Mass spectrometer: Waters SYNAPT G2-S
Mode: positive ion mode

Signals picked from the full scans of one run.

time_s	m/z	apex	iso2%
380	231.124	7.3e2	-
385	213.113	1.8e3	-
387	301.079	7.9e2	-
390	371.234	1.6e3	-
390	393.216	7.2e2	-
390	388.260	9.4e2	-
396	217.107	6.8e2	-
400	215.128	1.2e4	-
400	277.100	9.2e2	-
401	216.132	1.3e3	-
405	432.287	1.3e3	-
406	437.243	8.2e2	-
406	453.217	6.4e2	-
406	415.261	1.4e3	-
409	137.989	7.3e2	-
418	476.314	1.5e3	-
418	459.288	8.8e2	-
419	481.270	6.6e2	-
422	217.107	7.8e2	-
427	520.341	1.9e3	-
429	97.970	6.6e2	-
435	564.368	1.4e3	-
435	569.323	8.1e2	-
441	608.395	9.9e2	-
456	84.960	7.2e2	-
456	182.192	7.6e3	-
458	271.156	5.2e3	-
460	273.171	3.0e4	2
460	272.159	7.2e2	-
460	289.145	9.1e2	-
460	335.143	8.1e2	-
464	218.113	7.9e2	-
464	173.083	5.8e3	-
464	239.092	1.6e4	-
464	155.072	3.2e3	-
464	436.780	6.2e2	-
465	111.045	1.4e3	-
465	217.110	6.6e3	-
465	230.148	9.1e2	-
467	158.192	6.6e2	-
469	458.794	9.4e2	-
470	243.124	1.0e3	-
470	229.144	8.2e3	-
475	899.244	7.4e2	-
480	227.062	7.1e2	-
482	185.117	2.8e3	-
486	257.140	9.6e3	-
487	258.144	1.4e3	-
488	236.171	1.7e3	-
493	177.130	1.3e3	-
495	347.188	9.2e2	-
495	309.232	6.3e2	-
495	331.214	7.4e3	-
495	229.144	1.8e3	-
496	255.124	2.1e3	-
496	332.218	1.2e3	-
496	480.287	6.6e2	-
499	230.178	9.6e2	-
499	191.145	6.5e2	-
500	329.199	1.5e3	-
503	161.098	1.5e3	-
503	133.066	6.2e2	-
504	171.151	9.7e2	-
505	233.082	1.3e4	2
505	149.061	5.1e3	-
505	118.066	7.4e2	-
505	105.034	1.3e3	-
507	229.147	6.3e2	-
508	239.094	6.9e2	-
508	301.080	1.3e3	-
513	277.108	1.6e3	-
516	301.167	9.1e2	-
517	232.993	3.9e3	-
517	171.000	1.4e3	-
517	109.006	8.4e2	-
517	234.990	2.7e3	-
518	254.976	6.5e2	-
519	213.113	8.2e2	-
522	239.093	8.7e2	-
526	389.257	1.2e3	-
527	316.253	1.6e3	-
527	77.006	6.8e2	-
527	139.989	8.2e2	-
527	315.183	7.7e3	-
527	367.276	6.3e2	-
528	316.186	1.4e3	-
529	331.157	7.6e2	-
532	191.146	7.5e2	-
532	84.960	8.8e2	-
533	235.050	8.0e2	-
536	137.989	9.1e2	-
539	137.043	3.5e3	-
540	173.167	8.3e2	-
540	302.237	2.5e3	-
540	315.182	8.3e2	-
541	313.167	2.1e3	-
543	180.176	7.5e2	-
544	226.183	1.2e3	-
544	266.176	9.8e2	-
544	97.969	6.9e2	-
